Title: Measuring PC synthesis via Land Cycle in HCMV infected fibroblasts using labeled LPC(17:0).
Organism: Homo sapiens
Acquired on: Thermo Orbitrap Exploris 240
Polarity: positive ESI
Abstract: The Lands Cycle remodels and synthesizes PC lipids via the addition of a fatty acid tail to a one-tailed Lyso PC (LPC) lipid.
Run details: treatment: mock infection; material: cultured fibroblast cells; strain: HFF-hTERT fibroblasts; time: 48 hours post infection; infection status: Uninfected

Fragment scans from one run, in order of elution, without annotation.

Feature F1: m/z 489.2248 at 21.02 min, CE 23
108.1157	6
343.4106	6
400.9842	8
433.2501	15
489.2244	999

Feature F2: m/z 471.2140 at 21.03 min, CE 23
60.9853	19
237.1335	30
363.1695	21
471.2140	999

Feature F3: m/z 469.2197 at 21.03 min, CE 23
116.1518	26
184.8138	27
188.9140	26
194.2242	24
281.6988	26
371.0617	24
393.8605	28
469.2193	999

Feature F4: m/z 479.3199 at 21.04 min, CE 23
60.0525	611
70.9572	545
148.0835	529
183.1302	639
202.0654	999
213.9569	532
327.0512	560

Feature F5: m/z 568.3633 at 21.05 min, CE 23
84.0049	224
101.0736	257
160.8289	264
483.2724	999

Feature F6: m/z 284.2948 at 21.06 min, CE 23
284.2946	999

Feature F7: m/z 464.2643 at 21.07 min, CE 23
183.0919	999
206.0175	792
235.0022	880
376.0078	898

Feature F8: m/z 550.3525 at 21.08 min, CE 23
69.0159	836
119.1491	999
121.8723	941
145.1569	695
213.1141	851
304.2966	865
419.3930	894

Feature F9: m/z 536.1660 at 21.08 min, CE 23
163.2043	285
202.0658	541
241.9994	262
281.0512	340
299.0617	999
400.1830	302
415.0361	545
468.4959	307

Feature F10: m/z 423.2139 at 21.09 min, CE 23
81.0348	8
84.9252	9
89.0598	17
102.0799	8
110.9584	8
116.0752	7
143.0518	8
174.9403	8
227.1152	8
316.0631	7
344.1951	8
351.1107	8
423.2141	999

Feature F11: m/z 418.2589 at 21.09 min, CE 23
116.9009	659
149.0936	680
179.0383	666
273.0085	667
418.2580	999

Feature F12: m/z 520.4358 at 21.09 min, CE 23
69.9281	900
72.0135	941
111.9454	999
247.1898	937
470.4479	928

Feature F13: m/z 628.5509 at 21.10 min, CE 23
95.9693	865
105.0013	815
229.8585	732
333.8488	741
423.3292	796
490.8456	866
524.7715	772
524.9919	999
556.1947	912

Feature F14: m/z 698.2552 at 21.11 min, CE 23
102.1277	999
117.9860	143
220.7584	130
239.0951	337
254.0298	149
281.2782	133
295.1031	377
301.9313	136
369.1220	311
441.6629	129
481.4267	246
509.4579	397
537.4839	178

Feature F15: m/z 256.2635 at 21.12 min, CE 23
256.1848	9
256.2631	999

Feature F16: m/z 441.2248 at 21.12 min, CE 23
202.0655	5
441.2247	999

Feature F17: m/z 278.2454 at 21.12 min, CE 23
116.9025	108
149.0233	298
163.9440	109
278.2452	999

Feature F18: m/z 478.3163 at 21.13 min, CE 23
52.9267	950
58.9412	968
67.0355	847
119.0260	882
132.9167	999
164.0613	873
421.3182	936
452.2646	839

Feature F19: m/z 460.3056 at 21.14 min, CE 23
82.9450	999
183.7863	546
187.9914	561
248.0639	795
303.1063	561
358.8622	575
412.3719	624

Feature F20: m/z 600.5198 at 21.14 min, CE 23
98.1342	962
175.0921	881
201.8685	999

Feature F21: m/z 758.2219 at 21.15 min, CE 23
82.9771	35
102.8976	37
106.1086	36
149.0450	94
167.0554	75
181.0427	36
196.9514	36
209.1597	36
221.0844	158
225.0436	117
232.8782	41
239.0953	170
281.0507	416
295.1034	89
299.0616	999
341.0188	83
342.9064	35
355.0701	413
358.0797	36
359.0282	329
415.0366	384
429.0886	602
503.1074	575
648.0341	45
758.2256	74

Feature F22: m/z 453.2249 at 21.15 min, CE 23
57.0698	34
64.9772	27
71.0856	28
81.0699	66
99.0802	34
133.0855	25
155.1427	49
211.9068	24
453.2242	999

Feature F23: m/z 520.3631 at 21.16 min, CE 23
57.9584	938
220.1689	844
361.8191	893
489.2107	884
497.5717	860
505.8238	999

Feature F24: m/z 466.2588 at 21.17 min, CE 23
76.0699	409
100.8581	450
101.9233	425
107.9667	548
147.1704	422
381.1668	999
421.4801	438
458.2659	437
462.7329	431

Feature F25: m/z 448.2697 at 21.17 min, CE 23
129.9026	878
143.0479	892
161.1709	838
161.8472	797
173.8620	810
181.1109	841
218.8004	798
299.9503	876
323.6902	927
326.0912	962
443.2513	999

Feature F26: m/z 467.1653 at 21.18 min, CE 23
89.0597	799
149.1968	306
158.8581	284
218.1649	295
316.0264	350
399.1777	999
449.4385	373
458.3553	312

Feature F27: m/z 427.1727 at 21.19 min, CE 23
75.9918	11
79.0980	12
119.9536	12
157.1873	11
427.1725	999

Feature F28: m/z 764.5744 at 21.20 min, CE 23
85.1014	46
86.9551	38
95.8932	38
102.1277	999
213.7764	38
231.8419	35
331.8221	37
607.3895	145
663.4540	152

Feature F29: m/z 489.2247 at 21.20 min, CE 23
64.9078	5
74.8836	7
78.9089	6
95.8601	6
146.1448	6
167.0066	7
173.9625	6
202.0658	11
255.9946	6
263.0599	5
377.1889	14
413.3405	6
433.2487	10
450.8535	5
489.2245	999

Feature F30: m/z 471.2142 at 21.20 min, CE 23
71.0240	19
90.0795	20
94.0482	23
126.8267	23
274.2849	18
452.0897	22
471.2140	999

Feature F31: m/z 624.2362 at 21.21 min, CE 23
73.4793	827
128.3848	999
267.3095	921
314.5096	998
369.1218	878

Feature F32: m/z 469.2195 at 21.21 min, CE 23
53.9237	24
75.9902	24
140.9283	28
345.8137	25
469.2195	999

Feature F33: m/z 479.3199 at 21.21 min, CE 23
55.1684	744
87.6498	813
101.3802	798
102.2394	999
140.4422	745
146.3402	970
162.4210	865
197.6869	863
199.4086	783
202.2893	807
202.5266	810
240.2003	817
242.7609	808
447.7887	767
456.5910	896

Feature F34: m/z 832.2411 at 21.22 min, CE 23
219.0263	72
221.0848	100
239.0953	112
267.2721	73
281.0523	135
299.0619	219
355.0700	999
359.0285	151
415.0363	157
429.0893	215
439.9519	65
467.8476	75
474.0706	83
816.1481	86

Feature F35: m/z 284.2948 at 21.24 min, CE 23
284.2946	999

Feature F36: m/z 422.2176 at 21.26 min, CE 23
60.9375	777
174.1037	832
249.2979	795
297.2955	754
381.7987	999

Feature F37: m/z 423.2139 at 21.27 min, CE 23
89.0596	20
113.0247	9
133.0858	14
138.1286	9
202.0657	16
266.2554	8
296.1948	9
306.1227	9
363.7892	14
423.2140	999

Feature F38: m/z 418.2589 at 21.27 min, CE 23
82.0083	609
323.0506	661
418.2586	999

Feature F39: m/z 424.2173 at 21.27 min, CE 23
89.0595	28
289.1442	35
315.7122	25
424.2175	999

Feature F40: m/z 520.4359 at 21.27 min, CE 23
63.9038	952
103.0522	999
161.8586	966

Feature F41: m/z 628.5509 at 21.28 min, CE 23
96.0480	956
153.1565	771
199.2410	790
262.0948	778
436.3521	939
529.3674	970
544.0790	999

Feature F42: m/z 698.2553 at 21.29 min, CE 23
102.1277	999
116.8486	149
221.0850	296
239.0954	370
295.1035	512
299.0609	204
369.1211	420
390.9072	150
509.4556	474

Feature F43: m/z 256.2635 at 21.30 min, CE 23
256.1859	9
256.2632	999

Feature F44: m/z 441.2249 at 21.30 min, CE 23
441.1913	42
441.2246	999
441.2973	61

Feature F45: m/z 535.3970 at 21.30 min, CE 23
224.9471	11
250.2319	11
281.0516	10
299.0614	19
300.9100	10
399.1772	17
415.0385	12
535.3965	999

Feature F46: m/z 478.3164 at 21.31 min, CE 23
54.3177	886
70.6393	747
78.9851	939
84.4854	800
85.6685	886
92.2449	988
104.7011	863
136.5967	794
153.3775	999
330.0503	915
458.0184	788

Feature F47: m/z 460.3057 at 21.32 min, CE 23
59.0570	850
287.9831	696
309.2317	999
426.8930	719
429.1255	846

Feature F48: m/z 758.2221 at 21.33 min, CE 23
127.1163	38
137.9946	37
149.0452	155
167.0556	106
221.0845	184
223.0641	43
225.0423	82
239.0948	223
281.0510	378
295.1034	92
299.0619	999
333.6656	37
341.0177	109
355.0698	545
359.0284	462
359.2717	39
415.0359	429
429.0886	709
475.0026	42
489.0579	36
503.1069	620
504.1124	36
540.8323	43
627.2597	39
652.6603	37
700.1050	42
723.1793	48
758.2252	75

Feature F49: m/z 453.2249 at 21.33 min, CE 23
57.0699	26
81.0697	58
95.0855	31
155.1431	46
183.1743	41
288.3564	24
292.7534	23
387.1474	23
423.6860	23
453.2244	999

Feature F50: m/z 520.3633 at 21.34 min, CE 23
113.1047	485
157.0601	538
173.0750	524
202.0657	999
204.9895	587
308.8907	508
403.7945	545
406.3257	591

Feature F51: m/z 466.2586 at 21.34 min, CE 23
52.9022	494
90.9858	510
107.9668	925
124.9833	549
157.8868	526
335.8981	495
381.1654	999
395.1832	618
397.0002	486
